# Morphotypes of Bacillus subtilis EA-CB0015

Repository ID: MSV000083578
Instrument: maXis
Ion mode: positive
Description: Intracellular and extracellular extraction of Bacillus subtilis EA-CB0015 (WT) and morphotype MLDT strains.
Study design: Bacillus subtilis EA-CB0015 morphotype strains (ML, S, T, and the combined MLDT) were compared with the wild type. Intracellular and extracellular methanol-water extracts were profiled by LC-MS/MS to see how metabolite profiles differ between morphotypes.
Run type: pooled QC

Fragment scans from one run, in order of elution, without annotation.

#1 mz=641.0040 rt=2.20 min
212.911|5% 252.942|4% 316.948|5%
333.079|4% 518.004|5% 540.022|6%
581.954|4% 582.042|6% 602.023|100%
603.028|21% 637.961|4%

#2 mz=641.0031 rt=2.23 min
118.977|8% 280.985|5% 326.858|6%
327.979|5% 330.936|5% 336.960|6%
350.959|5% 415.269|6% 518.011|12%
540.000|11% 562.012|8% 575.836|5%
582.023|8% 602.025|100% 603.034|21%
620.939|5% 631.016|6%

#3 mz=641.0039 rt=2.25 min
254.940|8% 270.929|6% 286.933|7%
307.014|8% 308.952|6% 310.974|12%
330.949|8% 332.950|9% 371.970|7%
435.986|9% 454.004|9% 457.985|7%
458.976|6% 477.975|6% 518.003|10%
538.036|7% 540.014|15% 557.996|7%
582.016|17% 602.023|100% 603.022|39%
641.009|15%

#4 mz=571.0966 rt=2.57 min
226.027|5% 279.091|3% 293.012|14%
294.018|3% 301.072|100% 302.076|13%
303.071|6%

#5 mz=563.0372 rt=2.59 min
108.045|6% 156.012|22% 204.040|3%
271.030|13% 279.087|6% 293.012|100%
294.015|14% 295.009|9% 344.999|12%
363.012|16% 364.009|6%

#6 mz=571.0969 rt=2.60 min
293.011|17% 301.073|100% 302.075|16%
303.079|4%

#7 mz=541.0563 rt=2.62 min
108.044|13% 116.028|11% 156.011|100%
157.012|6% 158.017|4% 197.135|3%
262.943|4% 271.030|27% 272.031|5%
290.010|4% 363.009|4% 478.006|4%

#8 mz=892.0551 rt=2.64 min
130.931|4% 156.016|25% 158.005|4%
177.974|3% 267.111|4% 270.999|5%
271.031|62% 272.034|12% 540.012|6%
566.927|3% 622.032|100% 623.037|14%
624.027|4% 713.998|3%

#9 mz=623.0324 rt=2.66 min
269.936|5% 289.943|7% 290.928|4%
291.939|4% 331.955|13% 333.950|4%
351.959|7% 353.955|5% 373.964|4%
393.970|20% 413.978|15% 415.972|12%
455.987|20% 457.983|8% 475.995|25%
477.989|38% 478.990|6% 540.006|100%
541.009|12% 558.017|33% 559.019|6%
623.032|86%

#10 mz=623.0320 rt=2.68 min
125.993|4% 269.935|5% 289.942|7%
291.937|4% 329.958|5% 331.953|13%
351.958|9% 353.955|6% 373.963|6%
393.970|27% 395.967|6% 413.978|16%
415.972|13% 455.987|21% 457.982|7%
475.994|27% 477.988|40% 478.985|5%
540.006|100% 541.007|13% 558.015|35%
623.032|88%

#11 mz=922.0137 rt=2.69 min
301.071|16% 302.077|2% 391.913|2%
423.160|3% 556.952|2% 576.958|3%
622.012|2% 696.955|2% 729.890|2%
790.030|3% 790.984|5% 844.674|2%
883.144|2% 890.840|2% 922.008|100%

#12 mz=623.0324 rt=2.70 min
287.947|5% 289.941|7% 290.927|4%
291.936|5% 329.958|4% 331.952|11%
351.961|8% 353.954|5% 393.970|24%
395.968|5% 413.974|15% 415.972|15%
455.987|18% 457.983|6% 475.992|25%
477.988|43% 478.990|5% 540.005|100%
541.008|15% 558.016|34% 559.018|5%
623.032|89%

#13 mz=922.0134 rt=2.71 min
301.077|19% 302.074|3% 303.144|2%
375.181|2% 453.949|2% 467.113|3%
478.868|3% 558.780|2% 565.980|2%
607.991|3% 622.031|4% 687.369|2%
721.832|2% 745.942|2% 790.030|3%
922.018|100%

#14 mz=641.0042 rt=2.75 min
240.094|6% 307.158|6% 310.996|6%
351.959|5% 353.963|5% 389.153|6%
393.968|6% 399.228|6% 423.943|6%
428.444|8% 439.532|8% 465.838|5%
477.011|6% 518.210|7% 520.008|5%
582.014|9% 601.960|15% 602.028|100%
603.028|28% 637.984|5% 641.009|7%

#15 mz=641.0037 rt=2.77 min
305.008|6% 389.974|5% 440.853|5%
455.981|8% 501.998|6% 517.992|5%
538.022|7% 539.921|7% 540.004|11%
553.639|5% 562.031|7% 582.015|5%
593.976|5% 601.716|6% 602.024|100%
603.012|15% 631.057|5% 631.512|5%
637.987|6% 640.999|11%

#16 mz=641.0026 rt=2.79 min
166.007|4% 311.911|4% 331.227|4%
342.233|4% 432.656|4% 453.988|5%
455.974|4% 476.884|4% 517.997|5%
518.950|4% 519.014|4% 537.990|5%
539.992|4% 540.057|4% 562.015|5%
582.015|10% 601.860|4% 602.020|100%
603.029|9% 637.984|4% 641.012|12%

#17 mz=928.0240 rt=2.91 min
285.017|7% 307.002|100% 308.003|16%
308.999|40% 310.001|7% 328.981|10%
358.991|9% 377.000|20% 378.998|19%
606.988|23% 607.967|12% 608.972|20%
609.999|7% 624.991|49% 625.992|29%
626.992|43% 627.954|13% 628.958|9%
628.987|9% 644.008|9% 644.938|7%
924.014|10%

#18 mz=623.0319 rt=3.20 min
269.937|6% 289.945|7% 290.928|4%
311.948|5% 331.954|12% 333.951|5%
351.959|8% 353.957|6% 373.967|6%
393.970|22% 395.966|5% 413.977|14%
415.974|15% 455.988|20% 457.981|7%
475.994|24% 477.990|40% 540.006|100%
541.009|12% 558.017|34% 559.017|5%
623.032|82%

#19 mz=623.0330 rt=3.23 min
125.992|5% 269.936|5% 287.945|5%
289.941|7% 290.928|5% 331.952|14%
351.958|8% 353.955|5% 373.963|5%
393.970|26% 395.969|5% 413.976|19%
415.972|14% 455.986|21% 457.984|6%
475.994|25% 477.988|41% 478.989|5%
540.005|100% 541.009|13% 558.016|32%
623.031|83%

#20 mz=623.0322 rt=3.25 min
125.993|3% 287.946|4% 289.944|5%
331.953|11% 351.959|8% 353.955|4%
373.969|3% 393.969|16% 395.965|4%
413.976|12% 415.972|13% 455.987|20%
457.983|5% 475.992|19% 477.989|38%
478.991|4% 540.006|100% 541.007|11%
558.014|31% 559.020|4% 623.032|93%

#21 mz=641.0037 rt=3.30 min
123.985|5% 136.980|5% 159.076|5%
303.015|6% 353.959|5% 437.255|5%
453.989|5% 456.990|5% 457.988|5%
503.003|5% 518.024|7% 582.015|7%
602.023|100% 603.018|11% 623.030|7%
637.988|6% 638.966|5%

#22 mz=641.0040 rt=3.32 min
244.944|5% 287.950|5% 290.979|5%
352.899|4% 381.895|5% 455.978|5%
510.336|4% 517.997|15% 538.018|6%
538.097|4% 540.009|7% 582.018|10%
601.926|4% 602.022|100% 603.024|13%
631.025|4% 641.013|7%

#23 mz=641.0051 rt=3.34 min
123.998|5% 247.929|4% 255.946|4%
263.092|4% 299.009|5% 351.967|4%
352.950|5% 398.910|4% 407.970|5%
415.972|4% 417.784|4% 489.923|5%
518.011|5% 523.195|5% 538.971|5%
552.921|4% 582.016|6% 583.015|6%
602.026|100% 603.013|9% 604.015|4%

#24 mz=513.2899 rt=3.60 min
120.079|19% 171.130|5% 171.150|24%
195.115|10% 217.132|10% 228.097|5%
245.062|8% 245.114|100% 246.122|12%
250.989|6% 310.875|5% 342.184|16%
343.225|6% 394.934|5% 410.852|5%
427.268|12% 455.272|11% 456.265|8%
458.784|6% 469.230|5% 472.285|14%
474.299|8%

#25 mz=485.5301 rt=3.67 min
108.048|4% 156.008|3% 156.077|24%
218.020|12% 245.101|9% 311.082|75%
312.088|13% 313.078|3% 333.056|3%
349.032|11% 367.043|9% 384.982|4%
385.048|100% 386.053|23% 387.048|8%
403.060|3% 408.064|4%

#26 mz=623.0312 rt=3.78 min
287.946|5% 289.944|5% 291.938|4%
311.947|4% 331.953|12% 351.957|8%
353.957|4% 373.965|4% 393.971|20%
395.964|4% 411.979|4% 413.977|13%
415.971|14% 455.987|19% 457.983|6%
475.993|20% 477.989|39% 540.005|100%
541.007|9% 558.017|29% 559.020|5%
623.032|88%

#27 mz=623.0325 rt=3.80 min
269.937|5% 287.947|6% 289.944|7%
291.941|4% 329.959|4% 331.952|12%
351.959|7% 353.956|4% 393.970|21%
395.966|5% 413.976|15% 415.970|13%
455.987|21% 457.982|6% 475.994|22%
477.988|42% 478.985|6% 540.006|100%
541.008|14% 558.017|33% 559.020|5%
623.032|100%

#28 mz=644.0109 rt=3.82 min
152.057|7% 157.083|7% 191.119|6%
213.161|7% 266.988|6% 268.001|6%
287.983|7% 299.991|7% 379.113|9%
384.091|6% 385.050|8% 391.981|8%
393.975|9% 407.083|6% 439.958|7%
510.026|8% 540.014|7% 582.028|17%
602.026|100% 603.021|15% 617.973|10%
644.010|25%

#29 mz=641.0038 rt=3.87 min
153.109|6% 252.955|5% 299.074|6%
331.029|5% 376.899|6% 378.825|5%
399.089|5% 403.047|6% 518.008|8%
534.532|6% 538.032|6% 583.975|8%
601.782|5% 602.026|100% 603.029|12%

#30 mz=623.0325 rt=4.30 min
287.946|5% 289.944|7% 291.937|5%
329.958|5% 331.955|12% 333.952|5%
351.961|10% 352.943|4% 353.955|5%
373.964|4% 393.969|26% 413.975|14%
415.972|13% 455.987|19% 457.980|6%
475.995|25% 477.989|42% 478.985|4%
540.007|100% 541.007|11% 558.016|31%
623.032|98%

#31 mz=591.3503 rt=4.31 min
117.071|4% 191.083|3% 233.132|24%
234.135|3% 278.190|100% 279.193|20%

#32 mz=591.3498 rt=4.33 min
117.071|4% 233.131|20% 278.189|100%
279.192|19%

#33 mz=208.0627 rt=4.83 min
107.055|30% 131.970|20% 154.000|18%
154.063|17% 159.033|16% 161.117|16%
168.075|19% 169.096|23% 184.112|100%
186.966|23% 197.005|16%

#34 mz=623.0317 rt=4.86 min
125.993|5% 269.937|5% 287.950|5%
289.941|9% 290.928|5% 291.938|6%
329.961|4% 331.954|14% 351.960|11%
353.955|5% 393.970|26% 413.977|16%
415.971|14% 455.987|24% 457.985|5%
475.994|23% 477.989|43% 478.986|5%
540.005|100% 541.008|13% 558.016|34%
623.032|85%

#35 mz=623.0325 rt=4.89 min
269.936|4% 287.949|5% 289.943|7%
291.937|4% 329.958|5% 331.953|14%
333.946|5% 351.958|10% 353.956|5%
373.964|4% 393.970|26% 395.966|5%
413.975|18% 415.972|16% 455.988|22%
457.981|6% 475.994|23% 477.990|45%
540.006|100% 541.009|12% 558.017|34%
623.032|86%

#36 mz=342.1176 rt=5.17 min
212.104|4% 228.103|4% 268.096|100%
269.098|14% 286.106|22% 287.110|4%
294.098|3% 329.032|6% 334.089|4%

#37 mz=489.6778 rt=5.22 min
268.096|23% 269.100|4% 286.107|5%
305.082|3% 314.087|17% 319.094|15%
328.101|42% 329.104|4% 333.111|52%
334.103|5% 342.117|100% 343.119|9%
354.125|4% 378.085|3% 388.107|7%
489.678|10%

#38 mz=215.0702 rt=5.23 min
110.074|25% 116.007|38% 121.023|23%
151.937|31% 152.025|32% 162.093|41%
164.897|23% 184.112|85% 187.128|28%
189.118|40% 190.086|57% 190.112|23%
191.052|23% 193.954|33% 212.104|100%

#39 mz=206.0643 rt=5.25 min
134.008|77% 149.058|86% 166.104|92%
202.973|100%

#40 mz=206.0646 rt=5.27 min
100.992|41% 107.051|64% 120.077|49%
175.037|47% 184.107|100% 204.066|44%

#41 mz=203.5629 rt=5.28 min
101.990|40% 161.087|43% 168.084|37%
175.031|42% 184.093|50% 184.110|100%
194.921|53% 200.987|47%

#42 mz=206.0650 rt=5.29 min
118.074|70% 159.092|77% 184.108|100%
189.549|73%

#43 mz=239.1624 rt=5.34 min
137.096|100% 158.065|72% 192.969|76%
201.872|76% 212.109|78% 213.113|70%
221.064|72%

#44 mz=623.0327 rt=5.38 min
274.933|5% 287.948|4% 289.943|7%
290.926|5% 291.938|5% 331.953|13%
349.965|5% 351.957|9% 353.956|6%
393.970|25% 395.967|5% 413.976|13%
415.973|12% 455.987|19% 457.986|6%
475.993|23% 477.990|39% 540.006|100%
541.008|12% 558.018|34% 559.021|4%
623.032|97%

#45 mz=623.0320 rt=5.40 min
125.993|5% 269.938|5% 287.947|4%
289.940|8% 309.950|4% 329.956|5%
331.952|14% 333.950|6% 351.960|9%
393.971|22% 413.975|14% 415.970|13%
455.984|23% 457.984|8% 475.992|23%
477.988|39% 478.982|5% 540.005|100%
541.010|11% 558.015|38% 559.018|5%
623.031|88%

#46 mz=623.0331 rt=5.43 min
289.939|5% 290.925|5% 329.957|4%
331.954|13% 351.959|9% 353.955|6%
373.963|5% 393.970|25% 395.967|5%
411.979|5% 413.977|13% 415.972|13%
455.987|18% 457.979|6% 475.992|22%
477.989|42% 478.987|5% 540.005|100%
541.010|12% 558.017|33% 559.023|4%
623.032|83%

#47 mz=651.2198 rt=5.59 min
205.114|4% 232.923|3% 241.002|3%
329.722|4% 335.213|5% 336.121|100%
337.105|52% 338.123|12% 339.108|3%
341.051|3% 422.995|3%

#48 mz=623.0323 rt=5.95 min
289.944|7% 291.940|6% 331.953|14%
333.947|4% 351.961|10% 352.942|4%
353.954|5% 373.964|6% 393.969|24%
395.968|5% 413.977|16% 415.974|15%
455.988|17% 457.985|6% 475.994|24%
477.990|40% 478.990|5% 540.007|100%
541.010|10% 558.018|33% 559.020|4%
623.034|83%

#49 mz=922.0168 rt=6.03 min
299.110|5% 303.114|5% 305.167|4%
885.361|4% 922.017|100%

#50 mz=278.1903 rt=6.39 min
107.083|7% 117.070|8% 121.026|6%
129.068|13% 149.024|100% 150.026|12%
158.015|7% 167.034|10% 170.939|5%
177.049|5% 177.090|6% 191.088|23%
201.039|6% 205.104|9% 218.093|7%
219.023|6% 232.115|6% 275.162|6%

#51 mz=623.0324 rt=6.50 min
269.936|5% 287.947|6% 289.943|6%
291.938|5% 329.955|6% 331.952|14%
333.951|6% 351.961|10% 353.953|6%
393.971|24% 395.968|5% 413.977|19%
415.975|16% 455.988|25% 457.980|8%
475.994|29% 477.988|46% 478.996|5%
540.005|100% 541.004|13% 558.016|34%
623.031|81%

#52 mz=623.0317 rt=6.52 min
269.937|5% 287.949|6% 289.941|7%
290.932|5% 291.940|6% 331.952|15%
333.947|5% 351.958|11% 353.956|7%
373.965|6% 393.969|21% 413.975|16%
415.974|17% 455.989|25% 457.984|8%
475.993|28% 477.988|36% 478.992|5%
540.006|99% 541.009|11% 558.016|37%
623.032|100%

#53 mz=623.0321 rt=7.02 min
269.937|6% 287.948|8% 289.943|8%
291.938|6% 329.957|5% 331.952|13%
351.960|11% 353.958|6% 373.967|6%
393.970|27% 395.965|6% 413.976|17%
415.971|15% 455.987|22% 457.981|6%
475.993|25% 477.990|41% 478.989|7%
540.007|100% 541.008|11% 558.016|33%
623.033|86%

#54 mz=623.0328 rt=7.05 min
269.936|5% 287.947|6% 289.943|9%
290.928|4% 331.955|15% 351.958|11%
353.951|5% 373.965|5% 393.971|23%
395.965|6% 413.976|16% 415.970|16%
455.988|23% 457.984|6% 475.995|27%
477.988|49% 478.991|5% 540.006|100%
541.006|12% 558.016|41% 559.022|6%
623.032|87%

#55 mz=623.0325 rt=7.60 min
274.932|6% 287.945|6% 289.943|9%
290.924|7% 329.955|6% 331.954|14%
351.955|10% 353.956|6% 393.972|23%
395.967|6% 413.976|19% 415.973|14%
455.985|24% 457.984|6% 475.994|27%
477.989|44% 478.991|7% 540.007|100%
541.012|11% 558.018|35% 559.023|7%
623.032|87%

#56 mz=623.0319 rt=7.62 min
125.993|5% 287.946|6% 289.943|10%
290.927|4% 329.959|5% 331.952|13%
351.960|8% 352.948|5% 353.953|7%
393.970|29% 395.966|5% 413.975|15%
415.973|13% 455.988|22% 457.981|7%
475.993|24% 477.989|40% 478.985|4%
540.004|100% 541.009|9% 558.016|32%
623.031|82%

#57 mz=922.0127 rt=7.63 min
193.042|6% 194.119|4% 255.167|5%
275.192|5% 286.052|5% 295.118|6%
301.006|4% 311.078|4% 372.704|4%
437.124|6% 537.461|4% 590.048|6%
753.436|4% 875.925|4% 922.006|100%

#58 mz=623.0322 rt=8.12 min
287.946|5% 289.943|8% 290.927|5%
291.937|5% 329.955|6% 331.952|17%
333.951|6% 351.962|10% 353.955|9%
393.971|27% 395.965|6% 413.977|14%
415.972|17% 455.987|21% 457.984|8%
475.993|25% 477.988|36% 478.990|5%
540.007|100% 541.009|11% 558.018|35%
623.033|76%

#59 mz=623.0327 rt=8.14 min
269.936|4% 289.944|8% 290.926|7%
291.934|7% 331.952|15% 351.959|9%
353.955|5% 371.967|4% 373.964|6%
393.969|29% 395.964|4% 413.977|15%
415.970|14% 455.986|21% 457.984|6%
475.993|24% 477.988|41% 478.987|4%
540.005|100% 541.006|12% 558.017|36%
623.033|84%

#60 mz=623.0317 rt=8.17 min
125.994|6% 168.004|4% 274.931|5%
287.950|4% 289.944|6% 291.939|4%
331.952|13% 333.947|5% 351.960|8%
353.953|4% 393.970|30% 413.977|13%
415.974|16% 455.986|26% 457.986|6%
475.992|24% 477.989|36% 478.990|4%
540.005|100% 541.008|12% 558.015|37%
623.031|79%
